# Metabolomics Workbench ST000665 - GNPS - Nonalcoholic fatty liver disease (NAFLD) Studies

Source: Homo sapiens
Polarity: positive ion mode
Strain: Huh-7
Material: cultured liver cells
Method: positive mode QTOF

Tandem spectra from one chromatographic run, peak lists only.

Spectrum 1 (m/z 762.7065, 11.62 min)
184.0738 ... 672
185.0759 ... 100
313.2769 ... 86
369.3497 ... 999
383.3686 ... 404
621.7155 ... 158
623.7074 ... 346
623.7368 ... 113
745.6756 ... 116
762.7126 ... 572

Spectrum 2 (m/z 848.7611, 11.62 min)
549.4843 ... 430
575.5010 ... 205
577.5168 ... 226
603.5363 ... 121
620.7048 ... 135
848.7620 ... 999

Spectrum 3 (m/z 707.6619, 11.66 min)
184.0726 ... 62
243.2117 ... 24
301.2957 ... 19
319.6755 ... 20
339.3210 ... 17
369.3497 ... 194
369.3845 ... 27
419.3856 ... 79
431.3864 ... 24
707.6665 ... 999

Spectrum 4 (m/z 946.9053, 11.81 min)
603.5348 ... 119
647.6319 ... 999
673.6450 ... 64
929.8921 ... 69
946.9037 ... 689

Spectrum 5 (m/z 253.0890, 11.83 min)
59.0632 ... 463
116.9686 ... 897
134.9785 ... 75
195.0368 ... 999
253.0893 ... 120

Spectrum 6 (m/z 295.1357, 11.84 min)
116.9688 ... 592
134.9791 ... 66
195.0370 ... 999
196.0393 ... 54
237.0838 ... 959
295.1358 ... 41

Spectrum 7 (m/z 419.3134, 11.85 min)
85.1027 ... 218
127.1500 ... 217
149.0221 ... 791
195.0370 ... 420
237.0826 ... 216
314.9853 ... 274
358.9780 ... 127
384.3098 ... 143
401.2824 ... 180
419.3096 ... 999

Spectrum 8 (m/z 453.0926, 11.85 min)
217.0182 ... 332
259.0646 ... 999
453.0925 ... 343

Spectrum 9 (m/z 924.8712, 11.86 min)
369.3508 ... 245
370.3495 ... 35
603.5366 ... 38
623.5653 ... 91
624.5795 ... 113
625.5853 ... 534
634.7115 ... 63
650.5897 ... 107
651.6026 ... 577
924.8608 ... 999

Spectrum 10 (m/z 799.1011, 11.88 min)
217.0184 ... 594
411.0466 ... 999
605.0734 ... 320
799.1027 ... 161

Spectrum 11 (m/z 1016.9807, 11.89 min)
603.5326 ... 458
605.5482 ... 157
631.5640 ... 169
689.6417 ... 214
715.6577 ... 155
717.6723 ... 999
743.6855 ... 47
999.9253 ... 55

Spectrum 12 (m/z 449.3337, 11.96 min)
59.0636 ... 999
195.0348 ... 379
196.0405 ... 123
217.0164 ... 122
238.9996 ... 153
255.1214 ... 151
361.0212 ... 91
368.3329 ... 146
388.9247 ... 190
449.3297 ... 616

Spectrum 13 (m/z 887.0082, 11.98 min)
237.0832 ... 20
648.7336 ... 54
649.7373 ... 170
650.7415 ... 380
886.9997 ... 999

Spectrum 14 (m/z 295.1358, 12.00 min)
116.9684 ... 616
134.9787 ... 68
195.0363 ... 999
196.0398 ... 61
237.0832 ... 993
295.1371 ... 42

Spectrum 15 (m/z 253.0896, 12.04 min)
59.0635 ... 495
116.9687 ... 790
134.9791 ... 65
195.0367 ... 999
253.0889 ... 105

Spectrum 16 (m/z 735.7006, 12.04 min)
184.0733 ... 87
287.2657 ... 83
367.3560 ... 59
369.3496 ... 494
447.4129 ... 94
447.4265 ... 56
628.2982 ... 44
648.7252 ... 45
651.7521 ... 235
735.6949 ... 999

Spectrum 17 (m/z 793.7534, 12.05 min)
59.0627 ... 300
369.3448 ... 80
608.5652 ... 34
652.5303 ... 47
793.7482 ... 999

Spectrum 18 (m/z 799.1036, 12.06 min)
217.0182 ... 552
411.0464 ... 999
587.0585 ... 45
605.0688 ... 357
799.1030 ... 159

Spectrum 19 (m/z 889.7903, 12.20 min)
59.0632 ... 45
589.5210 ... 62
590.5212 ... 123
592.5414 ... 14
603.5325 ... 27
604.5358 ... 68
649.7419 ... 18
782.5745 ... 12
804.5406 ... 9
889.7960 ... 999

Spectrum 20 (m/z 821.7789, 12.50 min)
59.0631 ... 186
521.4570 ... 49
522.4597 ... 63
548.4810 ... 51
549.4813 ... 49
550.4883 ... 97
576.4888 ... 21
763.5919 ... 26
804.6743 ... 19
821.7721 ... 999

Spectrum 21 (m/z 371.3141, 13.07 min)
59.0631 ... 172
116.9682 ... 521
134.9788 ... 44
184.8555 ... 50
195.0358 ... 999
268.9491 ... 96
310.9970 ... 123
329.0067 ... 243
353.0421 ... 79

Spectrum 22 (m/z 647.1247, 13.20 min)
217.0176 ... 475
259.0643 ... 918
411.0450 ... 174
453.0940 ... 999
647.1200 ... 98

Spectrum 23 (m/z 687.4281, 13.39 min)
89.0614 ... 26
133.0862 ... 55
177.1107 ... 32
238.9995 ... 98
393.0361 ... 42
433.0284 ... 73
609.0430 ... 64
627.0547 ... 51
678.9180 ... 113
687.4313 ... 999

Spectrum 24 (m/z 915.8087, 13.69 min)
59.0631 ... 54
253.0932 ... 8
592.5338 ... 11
604.5438 ... 7
616.5218 ... 7
721.4788 ... 25
721.5087 ... 7
721.7949 ... 25
721.8255 ... 8
915.8080 ... 999

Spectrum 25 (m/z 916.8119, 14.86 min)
59.0626 ... 48
603.5345 ... 75
617.5474 ... 129
631.5526 ... 19
749.4834 ... 23
821.4547 ... 29
839.4703 ... 20
851.5122 ... 31
881.5642 ... 30
916.8134 ... 999

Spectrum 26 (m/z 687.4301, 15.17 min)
89.0610 ... 31
133.0852 ... 51
177.1114 ... 37
238.9995 ... 97
393.0376 ... 57
433.0285 ... 84
609.0438 ... 73
627.0468 ... 29
678.9206 ... 124
687.4316 ... 999

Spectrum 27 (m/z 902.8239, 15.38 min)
603.5311 ... 950
902.8129 ... 999

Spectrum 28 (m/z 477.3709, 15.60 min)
59.0631 ... 593
195.0367 ... 426
217.0171 ... 225
223.0228 ... 111
241.1053 ... 145
283.2206 ... 173
345.0994 ... 139
417.0550 ... 394
460.2845 ... 187
477.3710 ... 999

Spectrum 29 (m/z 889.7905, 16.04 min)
59.0632 ... 67
217.0170 ... 10
356.3889 ... 52
357.3904 ... 31
589.5170 ... 42
590.5308 ... 81
604.5371 ... 44
782.5522 ... 17
829.7161 ... 9
889.7954 ... 999

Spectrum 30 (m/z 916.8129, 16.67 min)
59.0630 ... 43
300.3235 ... 18
316.9110 ... 21
603.5265 ... 26
617.5466 ... 109
722.5177 ... 42
821.4590 ... 64
851.5236 ... 31
881.5602 ... 64
916.8168 ... 999

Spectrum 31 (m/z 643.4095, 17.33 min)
89.0606 ... 43
133.0856 ... 78
177.1119 ... 44
195.0346 ... 29
221.1394 ... 31
253.0897 ... 31
448.9978 ... 44
608.5698 ... 42
634.8911 ... 179
643.4043 ... 999

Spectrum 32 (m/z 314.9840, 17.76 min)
98.9760 ... 111
194.9630 ... 177
227.0250 ... 171
232.9913 ... 242
254.9763 ... 179
254.9953 ... 87
255.0448 ... 85
256.9648 ... 312
271.0121 ... 72
314.9859 ... 999

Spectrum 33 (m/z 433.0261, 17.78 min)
186.9957 ... 109
195.0356 ... 93
217.0183 ... 90
238.9990 ... 999
263.0530 ... 256
268.9977 ... 174
303.0102 ... 130
314.9857 ... 101
345.0562 ... 320
433.0251 ... 383

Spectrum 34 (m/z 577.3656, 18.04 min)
89.0612 ... 71
133.0863 ... 123
177.1127 ... 70
195.0384 ... 43
221.1405 ... 39
374.9411 ... 53
456.9432 ... 124
560.3416 ... 44
568.8547 ... 302
577.3661 ... 999

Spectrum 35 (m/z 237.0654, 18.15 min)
88.9383 ... 62
98.9763 ... 157
114.9529 ... 49
116.9682 ... 999
134.9792 ... 84
158.9964 ... 88
159.0322 ... 59
195.0362 ... 891

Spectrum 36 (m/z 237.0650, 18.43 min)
88.9375 ... 65
98.9762 ... 256
114.9528 ... 46
116.9683 ... 999
134.9778 ... 87
158.9969 ... 129
159.0332 ... 77
195.0359 ... 817

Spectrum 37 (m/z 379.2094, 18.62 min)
154.9330 ... 83
172.9431 ... 81
196.9430 ... 95
214.9538 ... 999
232.9640 ... 91
256.9643 ... 229
257.0005 ... 122
258.9644 ... 403
275.0120 ... 87
319.0038 ... 80

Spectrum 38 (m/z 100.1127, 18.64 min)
53.0416 ... 46
55.0573 ... 999
83.0874 ... 722
100.1136 ... 519

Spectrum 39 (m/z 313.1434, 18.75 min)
59.0635 ... 62
91.0555 ... 936
118.0861 ... 76
119.0892 ... 75
149.0237 ... 999
205.0853 ... 205
234.8906 ... 49
295.2242 ... 99
296.1941 ... 54
313.1424 ... 244

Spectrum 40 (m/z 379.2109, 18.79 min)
154.9327 ... 88
172.9439 ... 75
196.9421 ... 90
214.9536 ... 999
232.9647 ... 94
256.9654 ... 217
256.9999 ... 132
258.9596 ... 337
275.0112 ... 97
319.0006 ... 83

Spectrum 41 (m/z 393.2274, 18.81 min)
113.0597 ... 173
149.0240 ... 999
212.9218 ... 204
216.9528 ... 507
232.9801 ... 188
256.9654 ... 224
272.9445 ... 445
290.9462 ... 188
374.9400 ... 912
376.2586 ... 378
